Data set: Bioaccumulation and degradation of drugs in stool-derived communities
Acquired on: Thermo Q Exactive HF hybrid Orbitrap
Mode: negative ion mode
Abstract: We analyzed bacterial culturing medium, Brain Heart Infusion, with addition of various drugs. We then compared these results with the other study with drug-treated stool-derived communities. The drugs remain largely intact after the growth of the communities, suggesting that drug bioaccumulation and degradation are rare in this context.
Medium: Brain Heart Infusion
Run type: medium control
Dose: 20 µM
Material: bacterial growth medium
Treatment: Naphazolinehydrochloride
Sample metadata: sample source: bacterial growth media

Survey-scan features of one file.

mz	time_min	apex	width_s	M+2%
250.093	2.87	4.8e5	5	-
598.285	2.87	4.7e5	3	-
414.200	2.87	4.1e5	2	-
167.997	2.87	3.0e5	2	-
304.145	2.87	1.7e5	2	-
265.087	2.87	1.4e5	2	-
320.147	2.87	1.4e5	2	-
433.194	2.88	7.9e5	2	-
419.179	2.88	3.6e5	3	-
276.139	2.88	3.0e5	2	-
587.268	2.88	2.7e5	3	-
396.189	2.88	2.3e5	2	-
416.252	2.88	2.0e5	3	-
663.286	2.88	1.8e5	3	-
323.029	2.89	7.9e5	2	-
304.115	2.89	7.0e5	2	-
473.091	2.89	5.2e5	2	-
544.226	2.89	4.9e5	2	-
329.147	2.89	4.5e5	2	-
178.072	2.89	4.4e5	2	-
460.205	2.89	4.4e5	5	-
543.690	2.89	2.4e5	4	-
447.173	2.89	2.1e5	5	-
348.141	2.89	2.0e5	2	-
375.152	2.89	2.0e5	3	-
487.216	2.89	2.0e5	5	-
400.232	2.89	1.9e5	5	-
453.211	2.89	1.8e5	3	-
422.178	2.89	1.8e5	2	-
395.131	2.89	1.8e5	2	-
272.173	2.89	1.5e6	2	-
246.110	2.89	6.8e5	2	-
253.131	2.89	6.6e5	2	-
677.339	2.89	4.5e5	2	-
444.103	2.89	3.6e5	2	-
206.067	2.89	3.5e5	2	-
405.071	2.89	3.4e5	3	-
166.965	2.89	3.0e5	3	-
343.162	2.89	3.0e5	2	-
115.003	2.90	9.9e5	2	-
161.056	2.90	9.3e5	3	-
114.019	2.90	4.8e5	2	-
415.124	2.90	4.8e5	2	-
133.027	2.90	4.8e5	2	-
185.056	2.90	4.4e5	2	-
191.033	2.90	3.7e5	4	-
371.158	2.90	3.6e5	3	-
236.023	2.90	3.0e5	2	-
198.992	2.90	2.5e5	2	-
370.150	2.90	2.4e5	2	-
310.152	2.90	2.3e5	3	-
329.195	2.90	2.2e5	2	-
279.018	2.90	1.7e5	2	-
483.294	2.91	1.1e6	2	-
257.126	2.91	5.0e5	3	-
257.114	2.91	4.6e5	2	-
301.188	2.91	4.2e5	5	-
373.065	2.91	3.4e5	2	-
355.103	2.91	3.2e5	2	-
336.168	2.91	2.7e5	2	-
543.243	2.91	2.3e5	2	-
406.076	2.91	1.6e5	3	-
186.964	2.91	1.5e5	2	-
322.045	2.91	1.3e6	3	-
303.131	2.91	7.2e5	3	-
342.143	2.91	7.2e5	3	-
202.083	2.91	7.0e5	3	-
191.030	2.91	6.4e5	8	-
158.925	2.91	5.9e5	2	-
443.632	2.91	5.3e5	3	-
294.928	2.91	4.5e5	2	-
308.162	2.91	4.5e5	3	-
420.022	2.91	4.4e5	2	-
581.271	2.91	4.3e5	2	-
178.940	2.91	4.2e5	2	-
488.878	2.91	4.1e5	2	-
401.108	2.91	3.8e5	2	-
164.957	2.91	3.7e5	3	-
264.147	2.91	3.7e5	2	-
210.962	2.91	3.4e5	3	-
112.936	2.91	3.2e5	2	-
178.884	2.91	3.0e5	2	-
204.015	2.91	2.7e5	3	-
331.055	2.91	2.6e5	3	-
262.105	2.91	2.6e5	4	-
559.238	2.91	2.5e5	6	-
98.024	2.91	2.3e5	8	-
73.230	2.91	2.0e5	2	-
314.906	2.91	2.0e5	3	-
412.883	2.91	1.9e5	2	-
443.191	2.91	1.7e5	4	-
80.963	2.91	1.7e5	2	-
191.038	2.91	1.6e5	5	-
259.034	2.91	1.3e5	2	-
412.113	2.92	3.1e5	2	-
358.066	2.92	2.7e5	2	-
216.928	2.92	2.5e5	3	-
376.136	2.92	2.4e5	4	-
251.115	2.92	2.4e5	4	-
272.089	2.92	2.2e5	2	-
203.019	2.92	1.6e5	2	-
364.065	2.92	1.6e5	3	-
644.309	2.92	1.5e5	2	-
460.028	2.93	5.7e5	2	-
270.157	2.93	2.1e5	3	-
96.701	2.93	2.0e5	3	-
97.238	2.93	1.7e5	2	-
323.076	2.93	1.4e5	2	-
369.058	2.94	1.0e6	1	-
467.035	2.94	6.6e5	1	-
383.059	2.94	6.6e5	1	-
433.158	2.94	5.3e5	3	-
300.049	2.94	5.1e5	2	-
330.071	2.94	2.9e5	2	-
404.131	2.94	2.9e5	3	-
332.110	2.94	1.8e5	5	-
218.067	2.94	1.7e5	2	-
199.001	2.94	1.6e5	4	-
248.077	2.94	1.6e5	3	-
274.105	2.94	1.2e6	3	-
673.270	2.94	7.4e5	2	-
328.174	2.94	6.2e5	2	-
423.163	2.94	4.1e5	4	-
297.083	2.94	2.8e5	2	-
172.466	2.94	2.3e5	2	-
173.745	2.94	2.1e5	2	-
501.268	2.94	1.3e5	3	-
393.222	2.95	1.5e6	2	-
308.099	2.95	1.4e6	3	-
445.193	2.95	1.4e6	2	-
246.073	2.95	1.3e6	2	-
188.067	2.95	1.2e6	2	-
266.088	2.95	1.1e6	3	-
259.105	2.95	1.1e6	2	-
156.077	2.95	1.0e6	2	-
190.072	2.95	8.5e5	4	61
619.305	2.95	8.5e5	2	-
155.059	2.95	8.2e5	2	-
444.247	2.95	7.8e5	2	-
567.334	2.95	7.5e5	1	-
290.100	2.95	7.2e5	3	-
180.148	2.95	6.9e5	2	-
195.051	2.95	6.6e5	3	-
420.174	2.95	5.3e5	2	-
268.055	2.95	5.2e5	2	-
362.121	2.95	5.0e5	3	-
93.045	2.95	4.8e5	3	-
236.077	2.95	4.4e5	4	-
379.136	2.95	3.8e5	2	-
61.987	2.95	3.5e5	12	-
110.071	2.95	3.5e5	2	-
293.099	2.95	3.4e5	3	-
673.317	2.95	3.1e5	2	-
531.278	2.95	3.1e5	3	-
430.231	2.95	2.8e5	3	-
351.141	2.95	2.7e5	2	-
175.072	2.95	2.7e5	2	-
340.163	2.95	2.4e5	3	-
165.040	2.95	2.3e5	3	-
375.152	2.95	2.0e5	3	-
459.258	2.95	2.0e5	2	-
307.115	2.95	1.7e5	3	-
137.035	2.95	1.7e5	3	-
432.174	2.95	1.6e5	3	-
373.209	2.96	1.3e6	3	-
242.151	2.96	1.3e6	3	-
292.115	2.96	1.1e6	2	-
345.214	2.96	8.5e5	3	-
472.205	2.96	6.1e5	2	-
280.104	2.96	5.0e5	5	-
359.194	2.96	4.6e5	3	-
250.093	2.96	4.5e5	3	-
387.152	2.96	3.9e5	3	-
376.102	2.96	3.7e5	2	-
276.084	2.96	3.7e5	2	-
372.225	2.96	3.6e5	3	-
460.242	2.96	3.1e5	3	-
317.110	2.96	3.0e5	4	-
402.236	2.96	3.0e5	3	-
391.147	2.96	2.8e5	3	-
455.263	2.96	2.0e5	2	-
498.232	2.96	2.0e5	2	-
425.179	2.96	1.9e5	2	-
349.137	2.96	1.8e5	2	-
429.247	2.96	1.8e5	2	-
416.215	2.96	1.7e5	3	-
296.136	2.96	1.7e5	2	-
487.252	2.96	1.4e5	5	-
243.062	2.96	1.3e6	2	-
211.083	2.96	1.1e6	2	-
215.067	2.96	9.9e5	2	-
388.147	2.96	8.3e5	2	-
325.162	2.96	7.7e5	2	-
171.041	2.96	7.5e5	2	-
153.148	2.96	6.4e5	2	-
289.115	2.96	5.8e5	2	-
358.210	2.96	4.8e5	2	-
189.051	2.96	4.4e5	5	-
361.137	2.96	3.9e5	4	-
331.126	2.96	3.6e5	3	-
505.179	2.96	3.4e5	3	-
326.147	2.96	3.3e5	2	-
388.220	2.96	3.3e5	2	-
146.095	2.96	3.3e5	2	-
367.136	2.96	3.1e5	3	-
444.173	2.96	2.5e5	2	-
423.665	2.96	1.9e5	4	-
367.174	2.96	1.9e5	3	-
370.209	2.96	1.9e5	2	-
332.032	2.96	1.8e5	2	-
507.267	2.96	1.6e5	2	-
135.029	2.96	1.6e5	3	-
432.246	2.96	1.6e5	1	-
108.056	2.96	1.5e5	3	-
187.108	2.96	1.5e5	4	-
226.096	2.96	1.3e5	2	-
473.273	2.96	1.3e5	3	-
287.173	2.97	1.0e6	2	-
116.928	2.97	9.0e5	14	-
460.224	2.97	7.3e5	2	-
406.220	2.97	7.1e5	3	-
115.920	2.97	7.1e5	10	-
162.040	2.97	6.7e5	3	-
337.126	2.97	5.2e5	3	-
492.294	2.97	5.0e5	2	-
320.110	2.97	4.7e5	3	-
245.089	2.97	3.9e5	2	-
382.173	2.97	3.7e5	2	-
357.104	2.97	3.0e5	2	-
317.183	2.97	2.9e5	3	-
305.018	2.97	2.5e5	3	-
248.089	2.97	2.5e5	2	-
420.236	2.97	2.0e5	3	-
485.201	2.97	2.0e5	4	-
390.116	2.97	2.0e5	2	-
217.083	2.97	1.8e5	3	-
132.923	2.97	1.7e5	3	-
428.227	2.97	1.6e5	1	-
344.194	2.97	1.5e5	2	-
611.044	2.97	1.4e5	2	-
497.102	2.98	5.5e5	2	-
347.121	2.98	3.6e5	5	-
365.120	2.98	3.1e5	2	-
318.094	2.98	3.0e5	2	-
814.794	2.98	2.9e5	2	-
395.131	2.98	2.7e5	2	-
314.112	2.98	2.1e5	2	-
479.199	2.98	1.7e5	2	-
403.147	2.98	1.6e5	3	-
421.158	2.98	1.4e5	3	-
282.121	2.99	1.2e6	3	-
294.083	2.99	1.2e6	3	-
491.163	2.99	1.1e6	3	-
348.105	2.99	8.3e5	3	-
519.158	2.99	3.8e5	2	-
462.185	2.99	2.9e5	3	-
660.809	2.99	2.4e5	4	-
312.131	2.99	2.1e5	3	-
306.094	2.99	1.6e5	2	-
339.033	2.99	1.5e5	2	-
245.125	2.99	1.0e6	2	-
274.152	2.99	6.3e5	2	-
229.046	2.99	5.0e5	2	-
345.178	2.99	4.8e5	3	-
532.238	2.99	3.5e5	3	-
242.078	2.99	2.8e5	2	-
316.115	2.99	2.5e5	4	-
490.180	2.99	2.4e5	2	-
520.750	2.99	1.9e5	2	-
191.033	2.99	1.6e5	8	-
540.172	2.99	1.6e5	2	-
191.004	2.99	1.3e5	3	-
201.051	3.00	5.7e5	3	-
317.147	3.00	4.4e5	4	-
404.142	3.00	3.5e5	3	-
224.067	3.00	3.0e5	3	-
217.119	3.00	2.9e5	6	-
681.178	3.00	2.0e5	2	-
336.042	3.00	1.7e5	3	-
704.239	3.00	1.6e5	2	-
344.123	3.00	1.5e5	2	-
230.126	3.01	7.1e5	3	-
374.132	3.01	3.3e5	4	-
304.526	3.01	2.8e5	2	-
610.060	3.01	1.5e5	2	-
302.147	3.01	7.9e5	2	12
335.157	3.01	7.2e5	3	-
324.529	3.01	4.8e5	3	-
268.105	3.01	4.2e5	3	-
303.168	3.01	3.0e5	3	-
191.011	3.01	2.9e5	4	-
521.739	3.01	2.9e5	3	-
161.093	3.01	2.9e5	3	-
361.045	3.01	2.6e5	2	-
359.169	3.01	2.1e5	3	-
487.211	3.01	2.1e5	3	-
228.063	3.01	1.9e5	2	-
386.278	3.01	1.8e5	4	-
414.284	3.01	1.7e5	4	-
190.973	3.02	6.6e5	6	-
269.089	3.02	6.3e5	3	-
273.157	3.02	5.0e5	3	-
203.103	3.02	3.9e5	3	-
191.064	3.02	3.7e5	3	-
191.029	3.02	2.9e5	9	-
652.344	3.02	2.5e5	3	-
513.124	3.02	1.9e5	2	-
301.163	3.03	6.8e5	3	-
260.137	3.03	6.7e5	2	-
395.241	3.03	5.2e5	2	-
589.280	3.03	3.7e5	2	-
616.296	3.03	1.7e5	3	-
620.218	3.03	1.5e5	3	-
333.059	3.04	9.2e5	2	-
259.141	3.04	8.0e5	3	6
112.934	3.04	5.7e5	4	-
288.132	3.04	4.7e5	3	-
184.001	3.04	3.2e5	3	-
287.148	3.04	2.7e5	3	-
333.178	3.04	1.8e5	3	-
405.127	3.04	1.8e5	5	-
319.037	3.04	1.5e5	2	-
370.137	3.04	1.5e5	3	-
354.062	3.04	1.4e5	2	-
352.108	3.04	1.4e5	2	-
705.223	3.04	1.4e5	2	-
402.200	3.04	8.5e5	2	-
621.201	3.04	6.6e5	2	8
114.932	3.04	5.6e5	2	-
515.320	3.04	4.6e5	2	-
361.173	3.04	4.0e5	2	-
564.180	3.04	2.2e5	2	-
360.189	3.04	2.2e5	2	-
569.684	3.04	2.0e5	3	-
307.151	3.05	1.4e6	4	-
549.181	3.05	6.1e5	2	-
578.689	3.05	4.4e5	3	-
389.168	3.05	3.1e5	2	-
492.159	3.05	2.4e5	2	-
606.075	3.05	2.2e5	2	-
347.157	3.06	5.4e5	2	-
324.037	3.06	4.4e5	2	-
388.184	3.06	2.7e5	3	-
375.152	3.06	2.3e5	2	-
338.067	3.06	2.0e5	2	-
458.078	3.06	1.4e5	2	-
116.071	3.06	1.1e6	8	-
344.040	3.06	2.7e5	2	-
113.936	3.07	9.3e5	2	-
79.956	3.07	2.5e5	2	-
195.859	3.07	2.0e5	2	-
210.904	3.08	1.1e6	2	-
196.923	3.08	1.1e6	2	-
288.987	3.08	3.9e5	2	-
97.959	3.08	3.8e5	2	-
196.931	3.08	2.5e5	1	-
196.885	3.08	2.2e5	3	-
195.926	3.08	1.8e5	1	-
164.934	3.08	1.7e5	3	-
99.925	3.08	1.4e5	7	-
158.978	3.08	1.2e6	3	15
282.157	3.08	6.1e5	3	-
191.070	3.08	3.9e5	3	-
356.990	3.08	3.4e5	2	-
216.909	3.08	2.2e5	3	-
174.937	3.08	1.7e5	2	-
259.023	3.09	6.6e5	3	-
421.075	3.09	4.9e5	3	-
191.029	3.09	2.4e5	13	-
350.103	3.10	6.0e5	2	-
273.193	3.10	4.7e5	3	-
301.200	3.10	3.4e5	3	-
618.672	3.11	2.6e5	3	-
457.539	3.11	2.5e5	3	-
530.295	3.11	1.6e5	2	-
477.541	3.13	2.3e5	3	-
111.008	3.13	1.0e6	2	-
118.050	3.13	5.1e5	4	-
477.050	3.14	3.2e5	3	-
61.987	3.15	2.4e5	4	-
497.053	3.15	2.3e5	2	-
111.008	3.16	1.3e6	5	-
116.928	3.16	7.7e5	2	-
191.067	3.16	6.2e5	3	-
87.008	3.16	3.2e5	2	-
119.034	3.16	2.6e5	11	-
191.009	3.16	2.5e5	11	-
128.035	3.17	1.5e6	2	-
87.008	3.17	3.0e5	6	-
102.948	3.18	1.6e5	31	-
146.938	3.18	7.9e5	19	-
87.008	3.18	2.8e5	2	-
190.973	3.19	5.9e5	3	-
173.104	3.20	1.4e5	23	-
68.995	3.21	7.3e5	7	-
118.050	3.21	4.7e5	2	-
128.035	3.22	1.4e6	3	-
116.928	3.22	9.6e5	3	-
68.995	3.24	7.6e5	4	-
231.932	3.26	1.4e6	23	-
